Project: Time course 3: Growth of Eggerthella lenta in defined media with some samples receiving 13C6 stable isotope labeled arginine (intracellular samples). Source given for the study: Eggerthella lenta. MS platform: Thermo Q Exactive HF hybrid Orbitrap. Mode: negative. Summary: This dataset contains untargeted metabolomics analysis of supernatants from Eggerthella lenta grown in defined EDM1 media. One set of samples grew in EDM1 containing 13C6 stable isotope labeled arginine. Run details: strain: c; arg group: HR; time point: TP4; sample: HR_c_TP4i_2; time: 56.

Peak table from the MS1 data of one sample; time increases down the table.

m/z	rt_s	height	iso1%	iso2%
101.0245	95	5.6e4	-	-
112.9800	95	1.4e4	-	-
159.8869	95	6.1e4	-	-
61.9970	95	3.8e4	-	-
124.9550	95	1.9e4	-	-
82.9542	96	2.0e5	-	-
221.0822	96	2.7e4	-	-
207.0513	97	1.3e4	-	-
84.9513	98	1.0e5	-	-
161.8847	98	3.8e4	-	-
114.0197	98	1.9e4	-	-
100.9610	98	1.9e4	-	-
337.8618	98	1.7e4	-	-
376.8129	98	1.6e4	-	-
255.0910	98	1.6e4	-	-
146.9450	98	1.5e4	-	-
115.0765	98	7.1e4	-	-
164.8361	98	4.5e4	-	-
167.9318	98	2.9e4	-	-
190.8886	98	2.4e4	-	-
91.0001	98	2.1e4	-	-
100.9461	98	2.0e4	-	-
188.8878	98	1.5e4	-	-
183.0334	98	1.5e4	-	-
139.0071	98	1.5e4	-	-
180.1087	98	1.4e4	-	-
160.8420	99	1.2e5	-	-
129.0194	99	1.2e5	11	-
275.8800	99	4.6e4	-	-
340.8365	99	3.0e4	-	-
146.9715	99	2.8e4	-	-
102.9336	99	2.4e4	-	-
201.0770	99	1.6e4	-	-
219.8456	100	5.4e4	-	-
221.9030	100	2.7e4	-	-
231.8706	100	2.6e4	-	-
190.9382	100	2.1e4	-	-
403.8318	100	2.1e4	-	-
229.1084	100	1.5e4	-	-
326.0369	100	2.3e4	-	-
145.0507	100	2.3e4	-	-
85.0296	100	2.2e4	-	-
94.9807	100	1.4e4	-	-
178.9160	100	1.3e4	-	-
390.8383	100	1.3e4	-	-
115.0037	101	1.6e5	-	-
184.0616	101	7.1e4	-	-
197.0491	101	5.4e4	-	-
136.9098	101	4.6e4	-	-
190.8809	101	4.0e4	-	-
230.9963	101	3.9e4	-	-
340.8547	101	3.0e4	-	-
100.9535	101	2.5e4	-	-
198.1138	101	2.5e4	-	-
71.0139	101	2.5e4	-	-
213.9942	101	1.8e4	-	-
270.9429	101	1.6e4	-	-
181.0177	101	1.6e4	-	-
310.9824	101	1.4e4	-	-
180.8997	102	9.8e4	-	-
386.8416	102	7.0e4	-	-
185.8658	102	6.4e4	-	-
189.1134	102	4.3e4	-	-
113.0087	102	2.8e4	-	-
187.8888	102	1.9e4	-	-
214.9395	102	1.7e4	-	-
264.9464	102	1.6e4	-	-
467.8031	102	1.3e4	-	-
112.9639	104	2.9e4	-	-
212.0197	104	2.8e4	-	-
388.8420	105	2.9e4	-	-
277.8770	105	1.9e4	-	-
172.0981	106	1.4e5	-	-
124.9914	106	6.5e4	-	-
315.8335	106	4.0e4	-	-
346.2968	106	2.0e4	-	-
326.8304	106	1.7e4	-	-
251.0289	106	1.5e4	-	-
144.0455	106	1.5e5	-	-
182.8966	106	2.8e4	-	-
234.9344	106	2.6e4	-	-
246.1138	106	2.4e4	-	-
172.8679	106	2.4e4	-	-
200.0314	106	2.2e4	-	-
138.0327	106	1.9e4	-	-
128.8781	106	1.5e4	-	-
90.9880	107	5.6e4	-	-
146.9063	107	2.9e4	-	-
103.0401	108	6.2e4	-	-
170.8710	108	3.6e4	-	-
325.8624	109	2.3e4	-	-
195.8947	109	1.5e4	-	-
143.8651	109	6.2e4	-	-
91.0056	109	4.1e4	-	-
188.8616	109	2.9e4	-	-
335.8914	109	2.6e4	-	-
370.8532	109	1.4e4	-	-
197.8899	110	1.5e5	-	-
162.8392	110	1.4e5	-	-
130.0510	110	1.2e5	14	-
90.9336	110	1.1e5	-	-
199.8869	110	5.1e4	-	-
335.8622	110	2.4e4	-	-
102.9336	110	2.3e4	-	-
212.1292	110	2.1e4	-	-
175.0977	110	2.0e4	-	-
164.0355	110	1.9e4	-	-
184.8899	110	1.6e4	-	-
168.9895	110	1.3e4	-	-
199.0071	111	2.6e4	-	-
190.9189	111	2.1e4	-	-
91.0004	111	1.8e4	-	-
190.9248	112	5.4e4	-	-
231.9182	112	1.9e4	-	-
146.9074	112	2.2e4	-	-
264.9808	112	1.6e4	-	-
354.0319	112	1.5e4	-	-
408.8238	112	1.4e4	-	-
330.8077	112	1.4e4	-	-
141.8681	113	9.9e4	-	-
117.0557	113	9.1e4	12	-
98.9492	113	5.2e4	-	-
207.0123	113	2.8e4	-	-
185.0820	113	2.5e4	-	-
231.9989	113	2.4e4	-	-
138.0197	113	1.9e4	-	-
384.8468	113	1.4e4	-	-
214.8924	113	1.4e4	-	-
211.0283	114	4.9e4	-	-
258.1713	114	2.7e4	-	-
190.9387	114	2.0e4	-	-
110.9757	114	8.8e4	-	-
190.9783	114	3.8e4	-	-
113.0245	114	3.7e4	-	-
146.9719	114	2.8e4	-	-
212.1332	114	2.6e4	-	-
161.0456	114	1.7e4	-	-
194.0824	114	1.4e4	-	-
187.9093	115	1.3e4	-	-
146.9413	117	2.8e4	-	-
112.9717	117	1.9e4	-	-
244.1378	117	1.3e5	14	-
135.0107	117	3.3e4	-	-
217.1082	117	3.0e4	-	-
195.9536	117	2.6e4	-	-
215.0927	117	1.7e4	-	-
102.9335	117	1.6e4	-	-
390.0684	117	1.5e4	-	-
103.9199	120	7.5e4	-	-
237.9306	120	1.5e4	-	-
201.0769	121	2.1e4	-	-
217.8780	122	3.8e4	-	-
166.8918	122	2.8e4	-	-
241.8878	122	1.7e5	-	-
170.8842	122	1.5e5	-	-
130.0510	122	1.3e5	-	-
366.8576	122	9.5e4	-	-
284.8382	122	6.1e4	-	-
232.8590	122	5.7e4	-	-
224.8272	122	5.1e4	-	-
242.8874	122	4.2e4	-	-
316.9095	122	4.1e4	-	-
202.9291	122	3.8e4	-	-
116.0255	122	3.4e4	-	-
186.9058	122	3.2e4	-	-
244.9039	122	3.1e4	-	-
223.8722	122	3.1e4	-	-
292.8702	122	2.8e4	-	-
184.9149	122	2.7e4	-	-
195.8555	122	2.6e4	-	-
343.8370	122	2.6e4	-	-
66.0098	122	2.5e4	-	-
181.9116	122	2.4e4	-	-
230.9025	122	2.1e4	-	-
118.9268	122	1.9e4	-	-
216.8184	122	1.8e4	-	-
219.9301	122	1.5e4	-	-
161.9336	122	1.4e4	-	-
249.8489	123	1.0e5	-	-
222.8302	123	5.5e4	-	-
324.8463	123	4.8e4	-	-
372.8399	123	3.5e4	-	-
234.8560	123	3.4e4	-	-
192.9329	123	2.4e4	-	-
165.9293	123	2.4e4	-	-
244.8848	123	2.2e4	-	-
358.8268	123	2.1e4	-	-
261.8751	123	2.1e4	-	-
260.8972	123	2.0e4	-	-
136.8917	123	1.6e4	-	-
240.9122	123	1.6e4	-	-
212.1300	124	2.5e4	-	-
135.9186	124	1.9e4	-	-
212.0163	124	1.9e4	-	-
290.9011	124	1.7e4	-	-
326.8468	124	1.5e4	-	-
118.0046	124	1.4e4	-	-
296.8921	124	1.3e4	-	-
161.9137	124	1.2e5	-	-
252.9164	124	1.1e5	-	-
